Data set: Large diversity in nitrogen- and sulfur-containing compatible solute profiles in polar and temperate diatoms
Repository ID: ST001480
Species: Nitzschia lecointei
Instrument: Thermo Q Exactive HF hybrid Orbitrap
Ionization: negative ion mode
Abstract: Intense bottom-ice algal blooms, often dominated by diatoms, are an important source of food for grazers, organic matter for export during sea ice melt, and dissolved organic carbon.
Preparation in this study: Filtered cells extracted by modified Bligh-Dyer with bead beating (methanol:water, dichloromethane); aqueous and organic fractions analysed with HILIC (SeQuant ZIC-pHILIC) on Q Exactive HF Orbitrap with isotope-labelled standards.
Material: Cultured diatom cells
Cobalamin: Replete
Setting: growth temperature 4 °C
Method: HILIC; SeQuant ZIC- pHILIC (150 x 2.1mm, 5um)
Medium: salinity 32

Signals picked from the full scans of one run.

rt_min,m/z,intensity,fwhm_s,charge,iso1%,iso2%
19.21,164.046,1.9e5,34,-,-,-
19.21,174.067,1.6e5,5,-,-,-
19.21,184.062,1.4e5,6,-,-,-
19.21,104.024,1.1e5,8,-,-,-
19.21,96.056,1.1e5,8,-,-,-
19.24,216.089,2.1e5,18,-,-,-
19.24,213.084,1.6e5,10,-,-,-
19.25,60.947,4.3e5,26,-,-,-
19.25,61.027,2.8e5,16,-,-,-
19.25,214.080,2.2e5,12,-,-,-
19.27,114.935,9.7e4,8,-,-,-
19.28,72.008,1.4e5,9,-,-,-
19.28,337.906,9.9e4,7,-,-,-
19.28,146.024,9.8e4,6,-,-,-
19.30,60.869,6.4e5,7,-,-,-
19.30,61.017,5.8e5,9,-,-,-
19.30,84.008,1.3e5,50,-,-,-
19.32,60.975,1.7e5,13,-,-,-
19.33,118.941,1.3e5,6,-,-,-
19.35,188.954,1.3e5,13,-,-,-
19.35,214.933,1.1e5,6,-,-,-
19.39,61.027,2.9e5,7,-,-,-
19.39,60.979,2.9e5,23,-,-,-
19.42,97.040,3.1e5,10,-,-,-
19.42,76.003,1.2e5,6,-,-,-
19.44,60.869,5.8e5,6,-,-,-
19.44,127.050,2.0e5,49,-,-,-
19.44,139.050,1.8e5,13,-,-,-
19.44,98.035,1.5e5,16,-,-,-
19.44,188.057,1.1e5,14,-,-,-
19.44,110.024,7.9e4,6,-,-,-
19.46,203.093,9.4e4,12,-,-,-
19.46,205.073,9.3e4,13,-,-,-
19.46,114.055,6.3e4,10,-,-,-
19.47,160.062,1.5e5,18,-,-,-
19.47,193.073,1.2e5,22,-,-,-
19.49,92.049,2.4e5,10,-,-,-
19.49,67.029,2.1e5,13,-,-,-
19.49,112.998,1.8e5,23,-,-,-
19.52,61.002,6.2e5,6,-,-,-
